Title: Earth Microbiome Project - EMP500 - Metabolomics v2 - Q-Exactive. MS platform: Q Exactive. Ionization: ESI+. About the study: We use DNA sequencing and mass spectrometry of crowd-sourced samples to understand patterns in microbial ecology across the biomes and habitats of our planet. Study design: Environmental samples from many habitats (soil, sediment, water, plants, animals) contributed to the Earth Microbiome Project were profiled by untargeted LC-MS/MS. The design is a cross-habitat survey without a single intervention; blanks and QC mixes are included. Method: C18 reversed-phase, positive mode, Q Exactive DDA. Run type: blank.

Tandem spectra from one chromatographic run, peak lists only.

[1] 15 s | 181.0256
139.9880 (100), 181.0258 (34), 122.9529 (18), 157.0063 (15), 175.9860 (12), 156.9743 (12), 174.9856 (12), 138.9959 (10), 163.9990 (10), 157.9754 (9)

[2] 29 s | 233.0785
215.0890 (100), 233.0781 (70), 104.8479 (6), 227.1408 (6), 84.9596 (5)

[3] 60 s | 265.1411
265.1407 (100), 174.7889 (6)

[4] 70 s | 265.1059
265.1054 (100), 187.0751 (45), 173.0590 (43), 159.0803 (38), 69.0698 (35), 205.0852 (32), 122.0116 (32), 194.0489 (31)

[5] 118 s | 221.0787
221.0780 (100), 102.0913 (14), 123.1167 (14), 58.0655 (13), 81.0699 (12), 206.0573 (10), 189.1022 (8), 90.9764 (6), 179.1650 (5), 161.1306 (5)

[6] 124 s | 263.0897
87.0441 (100), 263.0897 (45), 81.0337 (21), 172.9398 (5), 55.0183 (4)

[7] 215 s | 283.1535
265.1430 (100), 283.1506 (90), 99.0440 (79), 163.1115 (73), 223.1325 (70), 247.1328 (63), 227.1275 (53), 205.1221 (47), 101.0597 (47), 145.1009 (31)

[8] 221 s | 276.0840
276.0841 (100), 258.1852 (4), 89.0597 (3), 190.1294 (3), 147.1163 (3), 89.0432 (2), 52.0423 (2)

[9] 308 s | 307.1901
307.1883 (100), 149.0598 (87), 191.1066 (46), 105.0336 (38), 289.1801 (36), 59.0496 (14), 99.0804 (13), 71.0858 (13), 93.0699 (12), 123.0804 (12)

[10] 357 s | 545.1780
545.1790 (100), 315.0961 (7), 125.0960 (5), 89.0600 (5), 503.3167 (5), 149.0591 (5), 179.0669 (4), 392.2315 (4), 534.2988 (4)

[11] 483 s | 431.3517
81.0700 (100), 431.3571 (70), 95.0855 (59), 135.1168 (45), 275.2731 (41), 121.1012 (38), 163.1481 (37), 69.0701 (33), 109.1012 (33), 71.0858 (33)

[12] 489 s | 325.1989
325.1982 (100), 177.0541 (12), 95.0854 (12), 109.1009 (8), 57.0704 (7), 97.1011 (7), 121.1011 (6), 81.0699 (6), 69.0702 (5), 105.0699 (4)

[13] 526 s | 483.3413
483.3445 (100), 81.0699 (15), 167.1059 (14), 209.1169 (11), 473.6836 (7), 71.0859 (7), 374.7796 (6), 57.0702 (6), 101.0602 (6), 402.8092 (6)

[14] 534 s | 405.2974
149.0573 (100), 148.1345 (8), 152.1982 (7), 342.0717 (7), 121.1015 (7), 54.9440 (7), 260.7293 (6), 212.1778 (6)

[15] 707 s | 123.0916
123.0915 (100), 82.0652 (3), 83.0604 (1), 72.9374 (1), 90.9476 (1), 64.9276 (1), 67.0545 (1)

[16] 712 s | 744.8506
200.9520 (100), 64.9777 (49), 336.9265 (21), 90.9767 (9), 404.9170 (6), 226.9520 (4), 158.9643 (4), 457.9133 (3), 503.4210 (3), 459.1437 (3)

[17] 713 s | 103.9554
62.9294 (100), 60.0811 (3), 58.0656 (2)

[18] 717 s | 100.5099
59.9307 (100), 57.9353 (34), 89.0020 (26), 72.9374 (21), 75.9455 (17), 98.0072 (15), 93.9559 (15), 58.9431 (13), 90.9476 (12), 59.0608 (7)

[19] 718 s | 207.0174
115.9640 (100), 133.9745 (45), 184.0014 (15), 165.9907 (8), 116.9718 (7), 156.9902 (3), 142.9749 (2)

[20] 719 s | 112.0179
70.9420 (100), 88.9524 (59), 89.0019 (58), 98.0072 (29), 106.9628 (14), 88.0042 (6), 71.9405 (6), 97.0095 (3)

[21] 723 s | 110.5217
87.0040 (100), 77.9988 (16), 88.0041 (11), 96.0092 (6), 72.9373 (6), 90.9476 (5), 97.0094 (4), 108.9581 (2)

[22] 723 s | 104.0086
97.0076 (100), 62.9294 (52), 78.9972 (15), 99.0032 (7), 60.9869 (6), 58.0656 (2)

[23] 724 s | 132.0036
72.9373 (100), 113.9636 (60), 90.9476 (57), 122.0191 (57), 62.9294 (42), 121.9661 (35), 88.0042 (32), 90.9032 (31), 99.0032 (29), 97.0093 (21)

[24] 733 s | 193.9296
135.0439 (100), 58.0656 (29), 188.9240 (7), 193.9299 (4), 107.0492 (4), 170.9731 (3), 113.9635 (3), 111.9682 (2), 129.9789 (2)

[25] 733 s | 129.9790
87.0041 (100), 113.9637 (24), 97.0076 (18), 88.9525 (17), 125.9609 (14), 70.9421 (12), 77.9989 (12), 96.0092 (11), 111.9681 (9), 71.9296 (8)

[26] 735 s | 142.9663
120.0235 (100), 142.9670 (63), 114.9661 (17), 97.0077 (17), 72.9374 (15), 79.0180 (14), 118.9670 (13), 132.9757 (12), 113.9636 (11), 119.9509 (11)

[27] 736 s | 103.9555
97.0076 (100), 78.9972 (15), 62.9294 (11), 99.0032 (7), 60.9869 (6), 58.0655 (4)
